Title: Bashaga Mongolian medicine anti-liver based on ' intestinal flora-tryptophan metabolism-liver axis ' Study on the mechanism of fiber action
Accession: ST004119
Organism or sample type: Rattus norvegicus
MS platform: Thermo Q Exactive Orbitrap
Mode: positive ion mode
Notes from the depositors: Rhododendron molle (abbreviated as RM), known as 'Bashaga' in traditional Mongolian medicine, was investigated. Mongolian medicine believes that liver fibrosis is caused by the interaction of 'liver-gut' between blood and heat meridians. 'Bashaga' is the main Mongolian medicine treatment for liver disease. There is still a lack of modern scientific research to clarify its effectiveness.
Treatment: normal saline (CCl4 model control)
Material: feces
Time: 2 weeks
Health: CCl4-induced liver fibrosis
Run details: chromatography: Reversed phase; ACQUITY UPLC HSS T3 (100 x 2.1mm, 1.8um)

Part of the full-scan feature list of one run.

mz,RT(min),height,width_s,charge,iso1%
316.183,10.35,2.2e5,19,-,-
158.986,10.38,1.3e6,53,-,-
393.352,10.38,1.3e6,11,-,-
179.986,10.38,1.1e6,40,-,-
822.557,10.38,9.2e5,9,-,-
866.583,10.38,8.2e5,9,1,53
587.424,10.38,6.9e5,13,-,-
110.521,10.38,6.7e5,53,-,-
523.372,10.38,5.4e5,19,-,-
171.993,10.38,3.7e5,38,-,-
111.969,10.38,3.6e5,34,-,-
185.989,10.38,2.9e5,23,-,-
184.084,10.38,2.3e5,17,-,-
174.128,10.38,2.0e5,11,-,-
282.279,10.42,1.8e6,8,-,-
565.411,10.42,1.5e6,9,-,-
495.345,10.42,1.3e6,6,-,-
455.350,10.42,1.0e6,9,-,-
778.530,10.42,8.3e5,9,1,43
110.519,10.42,7.2e5,38,-,-
501.358,10.42,5.6e5,34,-,-
734.504,10.42,5.1e5,15,-,-
739.460,10.42,4.2e5,15,-,-
393.286,10.42,3.6e5,47,-,-
612.323,10.42,3.2e5,26,-,-
503.836,10.42,3.1e5,15,-,-
513.339,10.42,2.7e5,19,-,-
525.850,10.42,2.7e5,15,-,-
716.443,10.42,2.7e5,30,-,-
208.015,10.42,2.1e5,21,-,-
728.406,10.42,2.0e5,30,-,-
385.293,10.42,2.0e5,43,-,-
196.017,10.46,1.9e6,55,-,-
256.264,10.46,1.7e6,8,-,-
143.981,10.46,1.6e6,66,-,-
543.398,10.46,1.2e6,6,2,73
455.315,10.46,8.1e5,13,-,-
735.504,10.46,7.6e5,11,-,-
371.240,10.46,4.9e5,23,-,-
690.479,10.46,4.2e5,15,-,-
461.288,10.46,4.0e5,11,-,-
629.439,10.46,3.8e5,34,1,61
546.381,10.46,3.4e5,17,-,-
445.278,10.46,3.3e5,21,-,-
940.656,10.46,3.2e5,26,-,-
432.769,10.46,3.0e5,51,-,-
110.017,10.46,2.8e5,51,-,-
288.217,10.46,2.3e5,36,-,-
247.242,10.49,1.6e6,6,-,-
263.237,10.49,1.4e6,6,-,-
152.995,10.49,1.4e6,43,-,-
128.951,10.49,1.3e6,38,-,-
376.193,10.49,1.2e6,13,-,-
141.959,10.49,1.1e6,45,-,-
153.011,10.49,1.1e6,40,-,-
335.167,10.49,9.3e5,9,-,-
281.248,10.49,8.0e5,9,-,-
607.491,10.49,7.9e5,13,1,28
661.465,10.49,7.5e5,21,1,44
631.455,10.49,6.8e5,13,1,52
221.012,10.49,5.8e5,38,-,-
331.263,10.49,5.7e5,6,-,-
180.990,10.49,5.7e5,49,-,-
130.967,10.49,5.6e5,43,-,-
573.452,10.49,5.3e5,19,1,50
224.012,10.49,4.7e5,47,-,-
167.982,10.49,4.5e5,43,-,-
611.428,10.49,4.1e5,21,-,-
360.228,10.49,4.0e5,26,-,-
663.479,10.49,4.0e5,26,-,-
181.988,10.49,3.7e5,36,-,-
180.022,10.49,3.5e5,57,-,-
602.427,10.49,3.2e5,15,-,-
195.009,10.49,3.2e5,34,-,-
646.452,10.49,3.1e5,13,-,-
137.988,10.49,2.7e5,38,-,-
519.330,10.49,2.6e5,28,-,-
211.011,10.49,2.6e5,51,-,-
131.974,10.49,2.3e5,19,-,-
589.447,10.49,2.3e5,26,-,-
166.983,10.49,2.0e5,21,-,-
440.323,10.49,1.2e5,13,-,-
159.969,10.49,1.0e5,13,-,-
613.444,10.53,1.1e6,13,-,-
633.471,10.53,1.1e6,15,1,42
479.313,10.53,1.0e6,9,1,43
523.862,10.53,9.1e5,9,-,-
826.589,10.53,7.0e5,8,-,-
398.242,10.53,5.8e5,49,-,-
896.630,10.53,4.8e5,17,-,-
629.475,10.53,4.7e5,17,1,52
852.604,10.53,4.5e5,21,-,-
665.495,10.53,3.5e5,15,-,-
605.314,10.53,3.5e5,17,-,-
473.308,10.53,1.1e5,15,-,-
629.417,10.56,1.7e6,13,1,39
501.849,10.56,1.7e6,8,2,54
459.347,10.56,1.6e6,11,1,38
378.194,10.56,1.2e6,11,-,-
226.012,10.56,1.0e6,70,-,-
293.248,10.56,9.6e5,8,-,-
130.154,10.56,8.1e5,62,-,-
469.345,10.56,8.0e5,11,-,-
782.563,10.56,7.7e5,11,-,-
383.313,10.56,7.6e5,13,-,-
479.349,10.56,5.6e5,19,-,-
201.235,10.56,4.6e5,60,-,-
465.165,10.56,3.8e5,17,-,-
485.324,10.56,3.2e5,19,-,-
228.232,10.56,2.4e5,24,-,-
643.490,10.60,1.5e6,26,-,-
936.683,10.60,1.5e6,6,1,46
122.097,10.60,1.3e6,134,-,-
504.306,10.60,1.1e6,17,2,46
738.537,10.60,7.5e5,6,-,-
808.578,10.60,6.0e5,13,-,-
645.469,10.60,5.7e5,15,-,-
659.449,10.60,5.4e5,11,-,-
616.463,10.60,4.5e5,23,-,-
247.167,10.60,4.0e5,36,-,-
661.406,10.60,3.7e5,28,1,64
604.501,10.60,3.7e5,23,-,-
641.475,10.60,3.5e5,36,-,-
111.067,10.60,3.2e5,45,-,-
406.329,10.60,3.2e5,21,-,-
297.242,10.60,2.8e5,19,-,-
573.317,10.60,2.6e5,30,-,-
897.610,10.63,1.4e6,6,-,-
369.261,10.63,1.3e6,9,-,-
446.832,10.63,1.1e6,6,-,-
764.552,10.63,7.8e5,11,-,-
694.509,10.63,6.9e5,6,-,-
545.383,10.63,4.9e5,30,-,-
820.598,10.63,4.7e5,49,1,51
142.991,10.63,4.2e5,47,-,-
185.008,10.63,4.2e5,57,-,-
589.426,10.63,4.0e5,11,-,-
484.275,10.63,3.8e5,55,-,-
203.022,10.63,3.6e5,72,-,-
693.476,10.63,3.5e5,17,-,-
775.437,10.63,2.6e5,43,-,-
717.396,10.63,2.4e5,17,-,-
213.983,10.63,2.4e5,34,-,-
514.323,10.63,2.2e5,28,-,-
556.311,10.63,2.2e5,30,-,-
291.232,10.63,2.1e5,30,-,-
528.318,10.63,1.7e5,36,-,-
442.168,10.67,2.0e6,19,-,-
461.363,10.67,1.8e6,6,-,-
484.353,10.67,1.6e6,6,1,49
443.352,10.67,1.3e6,8,-,-
438.288,10.67,1.1e6,6,-,-
399.326,10.67,7.6e5,15,-,-
111.985,10.67,7.1e5,40,-,-
206.021,10.67,4.3e5,53,-,-
676.500,10.67,4.1e5,8,-,-
172.957,10.67,3.3e5,66,-,-
326.378,10.67,3.3e5,28,-,-
200.220,10.67,3.2e5,100,-,-
100.014,10.67,2.8e5,41,-,-
853.584,10.70,1.8e6,8,-,-
363.289,10.70,1.2e6,13,-,-
628.427,10.70,8.4e5,8,-,-
720.525,10.70,5.0e5,19,-,-
201.233,10.70,4.2e5,81,-,-
133.033,10.70,3.6e5,53,-,-
162.907,10.70,3.4e5,36,-,-
109.524,10.70,3.2e5,13,-,-
199.976,10.70,2.9e5,25,-,-
779.367,10.70,1.3e5,23,-,-
606.413,10.74,1.0e6,11,-,-
282.279,10.74,8.7e5,11,-,-
415.357,10.74,6.2e5,9,-,-
675.423,10.74,5.3e5,8,-,-
135.117,10.74,5.2e5,13,-,-
483.345,10.74,3.2e5,30,-,-
417.745,10.74,2.8e5,26,-,-
302.186,10.74,2.5e5,21,-,-
431.189,10.74,1.9e5,13,-,-
483.382,10.77,1.4e6,9,-,-
575.467,10.77,1.2e6,26,1,39
587.381,10.77,1.1e6,11,-,-
228.008,10.77,4.9e5,55,-,-
188.979,10.77,3.4e5,64,-,-
369.792,10.77,1.9e5,19,-,-
413.341,10.81,2.0e6,11,-,-
397.383,10.81,1.5e6,15,1,19
421.310,10.81,1.2e6,9,-,-
675.480,10.81,4.4e5,17,-,-
165.091,10.81,4.4e5,13,-,-
415.394,10.81,3.5e5,9,-,-
461.236,10.81,2.1e5,15,-,-
145.986,10.81,2.1e5,17,-,-
202.238,10.81,1.1e5,13,-,-
158.097,10.81,1.1e5,23,-,-
685.461,10.85,8.2e5,6,-,-
307.263,10.85,4.9e5,11,-,-
663.448,10.88,2.0e6,6,2,65
296.295,10.88,5.7e5,13,-,-
401.342,10.88,5.4e5,11,-,-
